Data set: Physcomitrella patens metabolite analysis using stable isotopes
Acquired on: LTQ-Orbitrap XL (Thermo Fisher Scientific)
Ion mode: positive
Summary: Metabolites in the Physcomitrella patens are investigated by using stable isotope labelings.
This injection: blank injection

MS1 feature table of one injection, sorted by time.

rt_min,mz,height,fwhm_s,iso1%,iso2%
32.19,362.217,8.0e3,297,-,-
32.19,228.986,4.2e3,54,-,-
32.19,341.196,3.3e3,118,-,-
32.23,112.018,2.8e4,143,-,-
32.23,246.134,3.8e3,39,-,-
32.23,578.729,3.2e3,21,-,-
32.27,110.522,9.0e3,59,-,-
32.27,197.627,4.4e3,54,-,-
32.31,671.464,3.2e3,133,-,-
32.36,199.975,3.9e3,54,-,-
32.36,316.248,3.2e3,51,-,-
32.44,318.191,7.3e3,199,-,-
32.49,377.272,3.9e3,387,-,-
32.49,393.240,3.9e3,54,-,-
32.49,426.269,2.9e3,92,-,-
32.53,232.190,2.9e4,13,-,-
32.53,288.253,2.8e4,15,14,-
32.53,404.228,3.3e3,213,-,-
32.57,229.162,1.1e4,199,-,-
32.57,299.203,5.8e3,281,-,-
32.57,442.292,4.5e3,223,-,-
32.57,186.960,4.1e3,38,-,-
32.57,169.086,3.8e3,275,-,-
32.57,578.875,3.8e3,23,-,-
32.57,342.227,3.8e3,151,-,-
32.57,260.185,3.3e3,136,-,-
32.61,348.201,6.4e3,56,-,-
32.61,197.992,3.4e3,26,-,-
32.65,334.186,4.8e3,90,-,-
32.70,191.164,5.1e3,15,-,-
32.70,243.159,3.8e3,120,-,-
32.74,181.122,5.0e3,49,-,-
32.78,214.180,2.8e4,21,10,-
32.78,213.148,9.7e3,56,-,-
32.78,230.175,9.4e3,21,-,-
32.78,110.522,8.5e3,13,-,-
32.78,258.206,6.5e3,33,-,-
32.78,259.238,6.1e3,23,-,-
32.78,215.127,5.1e3,31,-,-
32.78,420.277,3.9e3,158,-,-
32.78,195.138,3.7e3,82,-,-
32.78,207.030,3.6e3,13,-,-
32.78,228.985,3.4e3,13,-,-
32.78,258.886,2.9e3,26,-,-
32.78,505.388,2.9e3,69,-,-
32.83,267.159,3.9e3,546,-,-
32.87,492.316,3.2e3,54,-,-
32.91,173.165,4.5e3,13,-,-
32.91,301.219,3.3e3,105,-,-
32.91,129.127,3.3e3,179,-,-
32.95,127.506,7.4e3,23,-,-
32.95,250.990,6.1e3,94,-,-
32.95,429.341,5.8e3,69,-,-
32.95,230.984,4.4e3,179,-,-
32.95,100.076,2.9e3,66,-,-
33.00,304.284,2.7e4,13,-,-
33.00,368.264,7.1e3,28,-,-
33.00,135.101,3.9e3,51,-,-
33.00,191.953,3.0e3,28,-,-
33.00,344.316,2.9e3,61,-,-
33.04,360.238,1.1e4,587,-,-
33.04,382.280,3.7e3,110,-,-
33.04,302.232,3.6e3,290,-,-
33.04,393.291,2.9e3,46,-,-
33.08,392.264,1.0e4,360,35,-
33.08,388.269,7.9e3,505,-,-
33.08,110.522,6.5e3,15,-,-
33.08,388.314,4.2e3,87,-,-
33.08,578.354,3.7e3,31,-,-
33.17,223.067,5.7e3,28,-,-
33.21,656.225,3.0e3,77,-,-
33.21,245.993,3.0e3,112,-,-
33.25,327.216,5.3e3,412,-,-
33.25,223.059,4.9e3,105,-,-
33.25,223.069,4.1e3,46,-,-
33.25,362.308,3.2e3,38,-,-
33.25,402.303,3.1e3,25,-,-
33.25,392.319,3.0e3,33,-,-
33.25,316.284,2.9e3,49,-,-
33.29,422.325,4.5e3,69,-,-
33.34,271.652,7.6e3,136,-,-
33.34,362.272,3.7e3,236,-,-
33.34,199.975,3.2e3,112,-,-
33.38,375.256,8.2e3,466,-,-
33.38,214.253,6.8e3,13,-,-
33.38,239.164,6.5e3,33,-,-
33.38,208.190,4.9e3,15,-,-
33.38,130.521,3.6e3,43,-,-
33.38,690.506,3.1e3,143,-,-
33.42,343.211,4.6e3,77,-,-
33.42,516.311,4.3e3,199,-,-
33.42,183.988,4.2e3,10,-,-
33.42,197.626,4.2e3,89,-,-
33.42,350.253,3.0e3,118,-,-
33.46,410.238,4.1e3,182,-,-
33.46,356.279,3.2e3,248,-,-
33.46,344.206,3.0e3,51,-,-
33.51,304.284,1.7e4,10,-,-
33.51,520.311,3.2e3,36,-,-
33.51,348.274,3.2e3,139,-,-
33.55,364.233,1.0e4,458,-,-
33.55,228.196,4.0e3,109,-,-
33.59,350.217,1.1e4,54,-,-
33.59,110.522,7.0e3,59,-,-
33.59,322.186,7.0e3,38,-,-
33.63,230.248,2.0e4,15,-,-
33.63,336.201,7.6e3,81,-,-
33.63,211.169,4.3e3,202,-,-
33.63,139.075,3.1e3,43,-,-
33.68,223.059,6.2e3,31,-,-
33.68,263.185,5.0e3,23,-,-
33.68,362.180,3.4e3,10,-,-
33.68,464.129,2.9e3,87,-,-
33.72,374.253,7.1e3,376,-,-
33.72,280.211,4.2e3,41,-,-
33.72,139.112,4.1e3,38,-,-
33.72,183.988,3.0e3,43,-,-
33.76,390.212,3.6e3,82,-,-
33.76,169.122,3.2e3,54,-,-
33.80,228.268,2.2e4,13,-,-
33.80,332.243,5.0e3,210,-,-
33.80,506.332,3.5e3,33,-,-
33.80,312.013,3.0e3,36,-,-
33.85,258.206,2.4e4,15,-,-
33.85,454.264,4.0e3,173,-,-
33.89,223.067,6.1e3,31,-,-
33.89,431.384,5.8e3,202,-,-
33.89,197.623,4.6e3,26,-,-
33.89,186.953,4.0e3,31,-,-
33.89,207.029,3.7e3,51,-,-
33.89,186.960,3.1e3,26,-,-
33.89,331.320,3.0e3,15,-,-
33.93,202.144,5.5e3,33,-,-
33.93,325.201,4.9e3,453,-,-
34.02,269.175,4.3e3,492,-,-
34.02,225.185,4.3e3,86,-,-
34.02,113.017,3.6e3,33,-,-
34.02,611.168,3.2e3,104,-,-
34.06,283.190,4.9e3,59,-,-
34.06,358.259,4.1e3,456,-,-
34.06,243.195,3.8e3,48,-,-
34.06,405.286,3.4e3,36,-,-
34.06,185.153,3.2e3,26,-,-
34.06,149.023,3.0e3,18,-,-
34.10,271.190,6.9e3,43,-,-
34.15,420.314,1.3e4,287,23,-
34.15,449.155,1.3e4,99,-,-
34.15,288.217,5.2e3,51,-,-
34.15,313.200,3.3e3,33,-,-
34.15,310.016,3.2e3,79,-,-
34.15,328.284,3.1e3,71,-,-
34.15,299.240,3.1e3,46,-,-
34.19,223.060,4.3e3,23,-,-
34.19,329.232,4.0e3,525,-,-
34.19,199.133,3.2e3,74,-,-
34.23,300.253,1.4e4,13,-,-
34.23,286.237,6.0e3,23,-,-
34.23,197.624,4.0e3,23,-,-
34.23,226.060,3.9e3,171,-,-
34.23,272.222,3.4e3,56,-,-
34.23,239.127,3.3e3,41,-,-
34.27,255.195,1.5e4,15,-,-
34.27,219.174,5.7e3,13,-,-
34.27,190.996,5.3e3,109,-,-
34.32,394.243,8.4e3,403,-,-
34.32,382.280,3.3e3,69,-,-
34.32,365.272,2.9e3,25,-,-
34.36,318.300,1.1e4,10,-,-
34.36,380.227,8.0e3,146,-,-
34.36,374.217,4.2e3,371,-,-
34.36,342.227,3.5e3,64,-,-
34.40,390.248,7.7e3,679,-,-
34.40,352.251,7.4e3,13,-,-
34.40,316.248,6.1e3,38,-,-
34.40,197.153,5.0e3,33,-,-
34.40,302.232,4.5e3,218,-,-
34.40,215.164,3.7e3,25,-,-
34.40,324.238,3.0e3,18,-,-
34.40,434.238,2.9e3,109,-,-
34.44,406.262,4.8e3,130,-,-
34.44,266.196,3.8e3,18,-,-
34.48,408.259,1.1e4,120,-,-
34.53,512.272,3.9e3,114,-,-
34.53,374.244,3.6e3,178,-,-
34.53,379.287,2.9e3,107,-,-
34.57,109.521,4.0e3,66,-,-
34.57,391.271,3.9e3,267,-,-
34.57,382.243,3.9e3,51,-,-
34.57,267.159,3.4e3,56,-,-
34.57,358.082,3.3e3,53,-,-
34.57,344.206,3.1e3,93,-,-
34.57,241.143,3.0e3,118,-,-
34.61,253.216,6.0e3,352,-,-
34.61,185.117,4.1e3,56,-,-
34.61,285.206,3.9e3,53,-,-
34.61,149.956,3.9e3,30,-,-
34.61,149.023,3.2e3,30,-,-
34.65,274.165,3.2e3,73,-,-
34.70,260.222,6.9e3,10,-,-
34.70,444.299,3.2e3,150,-,-
